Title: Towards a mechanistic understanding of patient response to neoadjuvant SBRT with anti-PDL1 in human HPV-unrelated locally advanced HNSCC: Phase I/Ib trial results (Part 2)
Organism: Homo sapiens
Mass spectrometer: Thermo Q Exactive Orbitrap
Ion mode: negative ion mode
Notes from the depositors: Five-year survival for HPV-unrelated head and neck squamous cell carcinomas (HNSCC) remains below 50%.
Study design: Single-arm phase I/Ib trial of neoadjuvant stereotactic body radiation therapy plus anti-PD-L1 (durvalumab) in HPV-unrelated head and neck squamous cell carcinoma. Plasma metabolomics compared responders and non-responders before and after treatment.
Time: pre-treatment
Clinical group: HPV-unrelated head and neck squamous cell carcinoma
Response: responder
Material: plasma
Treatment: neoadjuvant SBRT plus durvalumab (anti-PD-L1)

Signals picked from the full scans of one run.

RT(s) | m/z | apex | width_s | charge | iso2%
132 | 83.000 | 2.8e4 | 14 | - | -
132 | 99.006 | 2.5e4 | 7 | - | -
133 | 106.016 | 1.1e5 | 13 | - | -
133 | 125.034 | 8.5e4 | 15 | - | -
133 | 223.037 | 7.9e4 | 20 | - | -
133 | 140.009 | 7.5e4 | 15 | - | -
133 | 453.271 | 7.2e4 | 4 | - | -
133 | 115.029 | 7.1e4 | 19 | - | -
133 | 226.084 | 5.1e4 | 4 | - | -
133 | 217.047 | 3.9e4 | 13 | - | -
133 | 127.014 | 3.6e4 | 16 | - | -
133 | 127.016 | 3.3e4 | 14 | - | -
133 | 212.021 | 3.1e4 | 17 | - | -
133 | 468.289 | 2.9e4 | 21 | - | -
133 | 391.306 | 2.6e4 | 3 | - | -
133 | 160.062 | 1.5e5 | 24 | - | -
133 | 91.012 | 1.2e5 | 13 | - | -
133 | 133.027 | 1.1e5 | 14 | - | -
133 | 119.047 | 1.1e5 | 18 | - | -
133 | 210.041 | 9.3e4 | 15 | - | -
133 | 237.053 | 6.8e4 | 18 | - | -
133 | 168.043 | 5.4e4 | 18 | - | -
133 | 241.048 | 4.4e4 | 16 | - | -
133 | 96.031 | 3.9e4 | 14 | - | -
133 | 175.036 | 3.0e4 | 5 | - | -
133 | 164.009 | 2.6e4 | 15 | - | -
133 | 136.038 | 2.6e4 | 4 | - | -
133 | 214.060 | 1.9e4 | 4 | - | -
134 | 171.050 | 7.6e4 | 18 | - | -
134 | 154.040 | 5.6e4 | 20 | - | -
134 | 184.050 | 4.3e4 | 18 | - | -
134 | 132.043 | 4.0e4 | 16 | - | -
134 | 253.809 | 3.9e4 | 20 | - | -
134 | 174.017 | 3.7e4 | 9 | - | -
134 | 173.070 | 3.3e4 | 7 | - | -
134 | 249.089 | 3.1e4 | 20 | - | -
134 | 228.063 | 3.1e4 | 15 | - | -
134 | 211.062 | 2.8e4 | 15 | - | -
134 | 117.032 | 2.8e4 | 13 | - | -
134 | 247.048 | 2.1e4 | 3 | - | -
134 | 169.038 | 1.8e5 | 19 | - | -
134 | 140.024 | 1.6e5 | 20 | - | -
134 | 183.030 | 1.5e5 | 20 | - | -
134 | 223.073 | 1.3e5 | 24 | - | -
134 | 212.057 | 1.3e5 | 20 | - | -
134 | 236.069 | 8.8e4 | 20 | - | -
134 | 172.038 | 8.0e4 | 15 | - | -
134 | 156.043 | 6.5e4 | 17 | - | -
134 | 197.021 | 5.0e4 | 13 | - | -
134 | 199.025 | 5.0e4 | 14 | - | -
134 | 156.007 | 5.0e4 | 21 | - | -
134 | 179.035 | 3.9e4 | 17 | - | -
134 | 162.017 | 3.6e4 | 15 | - | -
134 | 208.050 | 3.4e4 | 17 | - | -
134 | 186.030 | 3.3e4 | 18 | - | -
134 | 181.039 | 3.2e4 | 16 | - | -
134 | 124.027 | 3.2e4 | 14 | - | -
134 | 193.039 | 2.7e4 | 16 | - | -
134 | 79.016 | 1.5e5 | 13 | - | -
134 | 105.032 | 1.3e5 | 13 | - | -
134 | 207.042 | 1.3e5 | 18 | - | -
134 | 154.027 | 1.2e5 | 5 | - | -
134 | 123.006 | 1.0e5 | 15 | - | -
134 | 211.037 | 9.4e4 | 20 | - | -
134 | 185.033 | 6.9e4 | 21 | - | -
134 | 109.022 | 6.6e4 | 13 | - | -
134 | 165.004 | 6.3e4 | 15 | - | -
134 | 160.033 | 6.2e4 | 19 | - | -
134 | 159.054 | 5.6e4 | 15 | - | -
134 | 173.009 | 5.1e4 | 19 | - | -
134 | 140.012 | 4.7e4 | 17 | - | -
134 | 146.018 | 4.7e4 | 20 | - | -
134 | 250.048 | 4.3e4 | 21 | - | -
134 | 188.033 | 3.6e4 | 15 | - | -
134 | 176.033 | 2.8e4 | 9 | - | -
134 | 83.995 | 2.6e4 | 5 | - | -
134 | 173.029 | 2.4e4 | 2 | - | -
135 | 106.027 | 5.9e4 | 13 | - | -
135 | 135.042 | 4.5e4 | 17 | - | -
135 | 218.068 | 3.5e4 | 21 | - | -
135 | 195.054 | 2.8e4 | 7 | - | -
135 | 134.011 | 2.5e4 | 14 | - | -
135 | 209.057 | 1.9e5 | 19 | - | -
135 | 226.073 | 4.7e4 | 20 | - | -
135 | 140.045 | 4.3e4 | 15 | - | -
135 | 119.007 | 4.1e4 | 14 | - | -
135 | 189.052 | 3.8e4 | 21 | - | -
135 | 105.027 | 3.5e4 | 14 | - | -
135 | 172.014 | 3.0e4 | 11 | - | -
135 | 149.082 | 3.0e4 | 5 | - | -
135 | 268.059 | 2.4e4 | 3 | - | -
136 | 82.040 | 1.9e5 | 16 | - | -
136 | 79.029 | 1.4e5 | 13 | - | -
136 | 227.068 | 1.3e5 | 20 | - | -
136 | 202.036 | 1.2e5 | 16 | - | -
136 | 104.011 | 1.1e5 | 13 | - | -
136 | 239.068 | 8.6e4 | 19 | - | -
136 | 105.019 | 6.9e4 | 13 | - | -
136 | 187.049 | 6.9e4 | 20 | - | -
136 | 252.064 | 6.9e4 | 18 | - | -
136 | 173.057 | 6.4e4 | 20 | - | -
136 | 134.022 | 5.1e4 | 16 | - | -
136 | 175.044 | 5.0e4 | 20 | - | -
136 | 251.068 | 4.8e4 | 19 | - | -
136 | 264.064 | 4.4e4 | 17 | - | -
136 | 197.034 | 4.3e4 | 18 | - | -
136 | 159.049 | 4.0e4 | 19 | - | -
136 | 246.053 | 3.5e4 | 20 | - | -
136 | 182.034 | 3.3e4 | 20 | - | -
136 | 162.053 | 3.2e4 | 18 | - | -
136 | 174.005 | 3.1e4 | 20 | - | -
136 | 197.154 | 3.0e4 | 2 | - | -
136 | 197.070 | 3.0e4 | 3 | - | -
136 | 137.993 | 3.0e4 | 2 | - | -
136 | 91.005 | 2.9e4 | 10 | - | -
136 | 260.069 | 2.9e4 | 8 | - | -
136 | 206.031 | 2.6e4 | 8 | - | -
136 | 224.045 | 2.4e4 | 4 | - | -
137 | 112.014 | 2.4e4 | 4 | - | -
137 | 297.243 | 5.9e4 | 2 | - | -
137 | 261.064 | 3.0e4 | 14 | - | -
137 | 232.037 | 2.9e4 | 18 | - | -
137 | 249.064 | 2.9e4 | 13 | - | -
137 | 226.061 | 2.7e4 | 12 | - | -
137 | 206.046 | 6.9e4 | 18 | - | -
137 | 234.053 | 6.6e4 | 18 | - | -
137 | 235.073 | 6.4e4 | 20 | - | -
137 | 196.050 | 5.0e4 | 19 | - | -
137 | 212.068 | 4.7e4 | 18 | - | -
137 | 219.042 | 4.3e4 | 20 | - | -
137 | 194.034 | 4.2e4 | 15 | - | -
137 | 210.065 | 3.0e4 | 19 | - | -
137 | 157.027 | 3.0e4 | 2 | - | -
137 | 236.032 | 2.1e4 | 3 | - | -
138 | 199.037 | 1.5e5 | 20 | - | -
138 | 145.038 | 8.4e4 | 20 | - | -
138 | 467.286 | 8.1e4 | 24 | - | -
138 | 158.054 | 7.8e4 | 18 | - | -
138 | 185.154 | 7.1e4 | 2 | - | -
138 | 238.084 | 6.6e4 | 22 | - | -
138 | 187.073 | 6.2e4 | 22 | - | -
138 | 171.054 | 5.8e4 | 20 | - | -
138 | 180.040 | 5.3e4 | 19 | - | -
138 | 81.044 | 5.2e4 | 26 | - | -
138 | 229.084 | 4.7e4 | 24 | - | -
138 | 93.044 | 4.6e4 | 23 | - | -
138 | 254.079 | 4.4e4 | 20 | - | -
138 | 266.079 | 4.0e4 | 18 | - | -
138 | 262.084 | 3.9e4 | 18 | - | -
138 | 122.022 | 3.7e4 | 22 | - | -
138 | 830.591 | 3.3e4 | 4 | - | -
138 | 249.053 | 3.3e4 | 18 | - | -
138 | 104.000 | 3.2e4 | 13 | - | -
138 | 189.060 | 3.2e4 | 11 | - | -
138 | 94.028 | 3.1e4 | 12 | - | -
138 | 178.049 | 3.0e4 | 17 | - | -
138 | 114.018 | 2.9e4 | 20 | - | -
138 | 185.070 | 2.9e4 | 6 | - | -
138 | 214.048 | 2.7e4 | 14 | - | -
138 | 90.016 | 2.4e4 | 4 | - | -
138 | 239.032 | 2.3e4 | 3 | - | -
138 | 114.933 | 2.3e4 | 2 | - | -
138 | 818.589 | 2.2e4 | 3 | - | -
138 | 122.071 | 2.2e4 | 5 | - | -
138 | 148.070 | 2.2e4 | 4 | - | -
138 | 134.058 | 6.5e4 | 25 | - | -
139 | 211.073 | 1.8e5 | 25 | - | -
139 | 154.027 | 1.4e5 | 2 | - | -
139 | 150.017 | 4.5e4 | 13 | - | -
139 | 173.065 | 4.1e4 | 25 | - | -
139 | 169.034 | 3.9e4 | 14 | - | -
139 | 195.067 | 3.9e4 | 23 | - | -
139 | 173.029 | 3.6e4 | 7 | - | -
139 | 185.010 | 3.5e4 | 21 | - | -
139 | 253.048 | 2.9e4 | 9 | - | -
139 | 209.046 | 2.9e4 | 17 | - | -
139 | 151.014 | 2.7e4 | 2 | - | -
139 | 251.105 | 2.6e4 | 3 | - | -
139 | 240.052 | 2.3e4 | 4 | - | -
139 | 136.038 | 2.3e4 | 3 | - | -
139 | 214.060 | 2.0e4 | 3 | - | -
139 | 250.084 | 6.0e4 | 18 | - | -
139 | 222.042 | 5.4e4 | 17 | - | -
139 | 236.057 | 3.0e4 | 7 | - | -
139 | 175.036 | 2.6e4 | 3 | - | -
140 | 155.023 | 1.3e5 | 20 | - | -
140 | 221.057 | 1.3e5 | 18 | - | -
140 | 199.073 | 1.2e5 | 25 | - | -
140 | 183.054 | 9.3e4 | 18 | - | -
140 | 248.069 | 6.5e4 | 18 | - | -
140 | 212.045 | 5.5e4 | 20 | - | -
140 | 148.001 | 5.5e4 | 13 | - | -
140 | 185.065 | 4.9e4 | 19 | - | -
140 | 157.027 | 3.3e4 | 3 | - | -
140 | 186.053 | 3.2e4 | 16 | - | -
140 | 168.019 | 3.1e4 | 13 | - | -
140 | 136.033 | 2.9e4 | 8 | - | -
140 | 131.023 | 2.9e4 | 4 | - | -
140 | 220.062 | 2.8e4 | 16 | - | -
140 | 268.059 | 2.5e4 | 3 | - | -
